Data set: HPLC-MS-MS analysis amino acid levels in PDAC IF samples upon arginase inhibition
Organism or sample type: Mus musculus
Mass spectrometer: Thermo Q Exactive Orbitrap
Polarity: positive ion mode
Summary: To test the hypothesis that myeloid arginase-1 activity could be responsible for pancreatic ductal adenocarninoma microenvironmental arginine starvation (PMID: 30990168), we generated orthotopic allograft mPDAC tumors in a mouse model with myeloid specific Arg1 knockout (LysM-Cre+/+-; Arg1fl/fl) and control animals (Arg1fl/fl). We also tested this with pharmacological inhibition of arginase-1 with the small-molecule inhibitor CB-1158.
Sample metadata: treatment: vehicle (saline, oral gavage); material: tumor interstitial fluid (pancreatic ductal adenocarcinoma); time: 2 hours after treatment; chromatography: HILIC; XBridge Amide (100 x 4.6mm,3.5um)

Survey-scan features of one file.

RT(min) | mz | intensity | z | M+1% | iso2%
9.17 | 286.888 | 4.4e5 | - | - | -
9.17 | 294.929 | 4.4e5 | - | - | -
9.17 | 196.961 | 4.3e5 | - | - | -
9.17 | 381.078 | 3.7e5 | 1 | 17 | -
9.17 | 434.866 | 3.4e5 | - | - | -
9.17 | 374.826 | 3.1e5 | - | - | -
9.17 | 320.876 | 3.0e5 | - | - | -
9.17 | 168.949 | 2.6e5 | - | - | -
9.17 | 136.195 | 2.6e5 | - | - | -
9.17 | 284.872 | 2.5e5 | - | - | -
9.17 | 416.855 | 2.4e5 | - | - | -
9.17 | 264.927 | 2.3e5 | - | - | -
9.17 | 432.850 | 2.2e5 | - | - | -
9.17 | 419.034 | 1.9e5 | - | - | -
9.17 | 336.872 | 1.8e5 | - | - | -
9.17 | 470.805 | 1.8e5 | - | - | -
9.17 | 362.904 | 1.7e5 | - | - | -
9.17 | 193.998 | 1.7e5 | - | - | -
9.17 | 138.932 | 1.7e5 | - | - | -
9.17 | 274.852 | 1.6e5 | - | - | -
9.17 | 329.965 | 1.5e5 | - | - | -
9.17 | 192.906 | 1.5e5 | - | - | -
9.17 | 278.862 | 1.5e5 | - | - | -
9.17 | 222.899 | 1.4e5 | - | - | -
9.17 | 384.865 | 1.4e5 | - | - | -
9.17 | 124.923 | 1.4e5 | - | - | -
9.17 | 250.930 | 1.3e5 | - | - | -
9.17 | 139.915 | 1.3e5 | - | - | -
9.17 | 182.888 | 1.3e5 | - | - | -
9.17 | 77.926 | 1.2e5 | - | - | -
9.17 | 98.000 | 1.2e5 | - | - | -
9.17 | 236.902 | 1.1e5 | - | - | -
9.17 | 316.817 | 1.0e5 | - | - | -
9.17 | 288.886 | 1.0e5 | - | - | -
9.17 | 121.016 | 8.0e4 | - | - | -
9.17 | 461.936 | 7.9e4 | - | - | -
9.20 | 137.690 | 2.5e5 | - | - | -
9.20 | 136.197 | 2.0e5 | - | - | -
9.20 | 138.932 | 1.8e5 | - | - | -
9.20 | 488.829 | 1.7e5 | - | - | -
9.20 | 245.114 | 1.5e5 | - | - | -
9.20 | 208.013 | 1.4e5 | - | - | -
9.20 | 212.851 | 1.2e5 | - | - | -
9.20 | 437.011 | 1.2e5 | - | - | -
9.20 | 86.909 | 1.2e5 | - | - | -
9.20 | 140.942 | 1.2e5 | - | - | -
9.20 | 80.987 | 7.4e4 | - | - | -
9.20 | 490.826 | 6.5e4 | - | - | -
9.22 | 302.904 | 6.6e5 | - | - | -
9.22 | 356.855 | 5.8e5 | - | - | -
9.22 | 84.911 | 4.0e5 | - | - | -
9.22 | 318.899 | 3.5e5 | - | - | -
9.22 | 136.997 | 2.6e5 | - | - | -
9.22 | 418.892 | 2.1e5 | - | - | -
9.22 | 390.852 | 1.8e5 | - | - | -
9.22 | 268.899 | 1.7e5 | - | - | -
9.22 | 400.881 | 1.7e5 | - | - | -
9.22 | 79.987 | 1.4e5 | - | - | -
9.22 | 474.907 | 6.4e4 | - | - | -
9.25 | 162.899 | 6.2e5 | - | - | -
9.25 | 292.875 | 5.8e5 | - | - | -
9.25 | 422.883 | 5.2e5 | - | - | -
9.25 | 232.958 | 4.8e5 | - | - | -
9.25 | 204.927 | 4.0e5 | - | - | -
9.25 | 320.915 | 4.0e5 | - | - | -
9.25 | 463.082 | 3.9e5 | - | - | -
9.25 | 294.873 | 3.8e5 | - | - | -
9.25 | 230.943 | 3.0e5 | - | - | -
9.25 | 222.939 | 2.8e5 | - | - | -
9.25 | 374.878 | 2.6e5 | - | - | -
9.25 | 225.025 | 2.6e5 | - | - | -
9.25 | 270.914 | 2.3e5 | - | - | -
9.25 | 216.014 | 2.3e5 | - | - | -
9.25 | 122.945 | 2.2e5 | - | - | -
9.25 | 248.953 | 2.0e5 | - | - | -
9.25 | 384.907 | 2.0e5 | - | - | -
9.25 | 304.941 | 1.9e5 | - | - | -
9.25 | 342.878 | 1.8e5 | - | - | -
9.25 | 304.902 | 1.8e5 | - | - | -
9.25 | 472.855 | 1.6e5 | - | - | -
9.25 | 288.928 | 1.5e5 | - | - | -
9.25 | 290.964 | 1.2e5 | - | - | -
9.25 | 80.954 | 7.3e4 | - | - | -
9.25 | 121.012 | 7.1e4 | - | - | -
9.27 | 180.987 | 7.1e5 | - | - | -
9.27 | 406.909 | 5.3e5 | - | - | -
9.27 | 98.919 | 5.3e5 | - | - | -
9.27 | 278.899 | 4.5e5 | - | - | -
9.27 | 225.083 | 4.2e5 | - | - | -
9.27 | 378.068 | 3.9e5 | - | - | -
9.27 | 149.993 | 3.8e5 | - | - | -
9.27 | 135.977 | 3.7e5 | - | - | -
9.27 | 368.933 | 3.4e5 | - | - | -
9.27 | 358.904 | 3.3e5 | - | - | -
9.27 | 440.907 | 3.0e5 | - | - | -
9.27 | 302.926 | 2.9e5 | - | - | -
9.27 | 178.925 | 2.8e5 | - | - | -
9.27 | 165.987 | 2.8e5 | - | - | -
9.27 | 365.104 | 2.4e5 | - | - | -
9.27 | 194.899 | 2.4e5 | - | - | -
